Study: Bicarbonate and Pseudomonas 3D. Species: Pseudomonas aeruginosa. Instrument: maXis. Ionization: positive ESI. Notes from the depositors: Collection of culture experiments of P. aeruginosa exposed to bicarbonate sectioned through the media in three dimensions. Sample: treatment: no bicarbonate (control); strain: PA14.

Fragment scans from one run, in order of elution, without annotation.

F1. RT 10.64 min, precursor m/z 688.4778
[101.0640 <22>  233.0805 <30>  241.0744 <22>  251.0923 <55>  252.0929 <23>  269.1021 <21>  308.1527 <22>  325.1522 <20>  516.3491 <21>  617.5359 <23>  628.4553 <44>  631.4224 <39>  686.4642 <27>  688.4734 <100>]

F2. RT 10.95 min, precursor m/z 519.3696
[106.0756 <54>  118.1227 <54>  122.0655 <54>  200.0633 <56>  270.2857 <57>  270.3143 <55>  305.2412 <56>  382.3650 <55>  471.4093 <89>  479.4026 <60>  500.4322 <54>  516.4314 <53>  517.4597 <63>  519.3631 <100>]

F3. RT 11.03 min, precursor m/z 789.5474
[184.0723 <34>  239.1295 <15>  243.0617 <15>  260.1649 <15>  279.0828 <30>  297.0999 <30>  421.2607 <18>  447.3223 <15>  605.5464 <25>  606.5566 <22>  637.9136 <16>  705.5360 <16>  787.5807 <16>  789.5474 <100>]

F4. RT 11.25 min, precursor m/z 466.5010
[100.0745 <5>  111.1116 <5>  168.0945 <5>  179.1464 <5>  193.0139 <4>  214.2518 <5>  242.2455 <14>  256.2600 <6>  271.3014 <4>  356.1069 <4>  424.3343 <4>  431.3816 <4>  453.3416 <4>  466.5021 <100>]

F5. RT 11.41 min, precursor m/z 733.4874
[138.9084 <9>  169.1217 <10>  184.0715 <100>  279.0865 <18>  279.1497 <9>  297.0942 <10>  350.3088 <9>  353.1703 <9>  366.3105 <10>  621.3587 <10>  673.4758 <11>  674.4746 <14>  730.5216 <15>  733.4926 <63>]

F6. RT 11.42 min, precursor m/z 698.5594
[92.0089 <11>  133.0663 <12>  163.0708 <13>  181.0499 <47>  207.0655 <16>  208.0771 <12>  209.0799 <26>  210.0863 <11>  235.0628 <18>  251.2394 <11>  253.0696 <100>  287.2043 <11>  309.1362 <16>  591.3734 <11>]

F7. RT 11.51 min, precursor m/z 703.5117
[58.0340 <4>  82.0072 <4>  124.9964 <4>  181.0534 <5>  184.0724 <52>  185.0737 <8>  186.1032 <4>  208.0711 <3>  221.0057 <4>  264.2671 <5>  591.3885 <12>  592.3875 <7>  599.3675 <3>  703.5126 <100>]

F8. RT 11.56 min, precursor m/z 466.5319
[88.0693 <11>  88.9305 <11>  101.0660 <12>  116.1028 <12>  185.0117 <10>  240.2734 <10>  242.2479 <12>  243.2777 <10>  254.2725 <10>  256.2648 <13>  268.3030 <10>  326.3159 <12>  361.8150 <13>  466.5272 <100>]

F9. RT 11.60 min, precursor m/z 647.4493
[150.1305 <20>  211.0602 <26>  229.0699 <19>  247.1659 <19>  264.2672 <94>  265.2704 <36>  282.2746 <22>  350.2077 <17>  536.3354 <29>  585.4598 <20>  587.4075 <19>  645.4709 <18>  645.5087 <27>  647.4474 <100>]

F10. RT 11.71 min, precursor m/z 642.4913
[125.0885 <33>  163.0756 <29>  181.0472 <60>  189.0623 <26>  207.0688 <39>  209.0772 <31>  213.0728 <39>  226.0755 <23>  235.0580 <42>  253.0691 <100>  265.1345 <21>  327.1431 <36>  385.2078 <30>  416.1502 <21>]

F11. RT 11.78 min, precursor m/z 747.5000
[184.0766 <18>  251.0909 <37>  251.1474 <13>  252.0933 <15>  269.1033 <22>  270.1492 <13>  575.3616 <18>  604.5362 <14>  687.4877 <18>  709.3878 <15>  744.5274 <34>  745.5353 <23>  745.5483 <15>  747.5006 <100>]

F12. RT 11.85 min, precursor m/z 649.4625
[109.1004 <16>  121.1033 <16>  213.0750 <31>  264.2649 <37>  265.2790 <24>  282.2731 <18>  313.2727 <23>  477.2867 <16>  511.1524 <19>  535.3248 <23>  536.3354 <17>  587.4144 <16>  647.4492 <100>  649.4642 <73>]

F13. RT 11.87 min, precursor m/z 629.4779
[207.0947 <15>  213.0720 <23>  217.0785 <13>  317.2064 <32>  318.2022 <12>  351.2505 <16>  373.2465 <14>  400.1133 <16>  431.4514 <14>  443.3032 <13>  558.4538 <14>  560.5273 <13>  627.5314 <15>  629.4756 <100>]

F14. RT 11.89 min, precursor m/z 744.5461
[187.0773 <19>  205.0848 <25>  251.0920 <59>  252.1006 <28>  269.1035 <100>  270.1032 <23>  381.2344 <19>  603.5367 <24>  635.3786 <30>  684.5111 <18>  686.4247 <17>  687.4787 <19>  742.5229 <40>  744.5403 <67>]

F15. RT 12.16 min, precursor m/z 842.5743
[114.9918 <13>  126.0912 <15>  166.0950 <14>  176.1204 <15>  224.0123 <16>  279.0728 <14>  297.1189 <22>  328.2438 <15>  401.2944 <17>  672.4514 <17>  679.4125 <13>  797.9227 <16>  839.6055 <15>  842.5730 <100>]

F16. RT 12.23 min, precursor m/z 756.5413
[184.0730 <19>  188.1784 <12>  320.1488 <19>  321.1585 <12>  323.0789 <12>  333.2042 <12>  418.2346 <14>  419.3166 <13>  495.5591 <14>  503.4447 <12>  563.3690 <12>  645.4086 <14>  651.4745 <17>  756.5378 <100>]

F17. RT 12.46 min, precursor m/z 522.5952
[109.0753 <5>  124.0810 <5>  250.2504 <11>  251.2607 <5>  254.2720 <5>  268.3123 <6>  270.2848 <5>  270.3075 <8>  322.1703 <5>  426.1272 <5>  512.3567 <5>  520.5645 <5>  520.5898 <7>  522.5894 <100>]

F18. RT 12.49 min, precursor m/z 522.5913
[101.0685 <6>  109.0979 <5>  124.0874 <5>  125.0970 <5>  151.1250 <5>  170.1147 <5>  233.2501 <5>  251.2579 <6>  271.3240 <8>  291.1199 <6>  296.2569 <5>  385.1791 <5>  520.5729 <6>  522.5914 <100>]

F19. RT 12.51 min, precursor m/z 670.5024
[95.0442 <14>  101.0690 <16>  125.0864 <16>  129.1112 <16>  205.1422 <17>  211.1387 <13>  247.1676 <14>  267.0284 <14>  276.1184 <14>  285.0416 <15>  296.1830 <14>  558.3844 <34>  667.4125 <20>  670.4998 <100>]

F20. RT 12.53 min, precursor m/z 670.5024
[83.0565 <13>  123.1135 <9>  177.0830 <11>  209.1162 <16>  215.9931 <9>  236.2086 <12>  287.1097 <10>  357.2175 <10>  538.3909 <10>  558.3844 <22>  624.5283 <9>  667.4114 <13>  668.4020 <13>  670.5009 <100>]
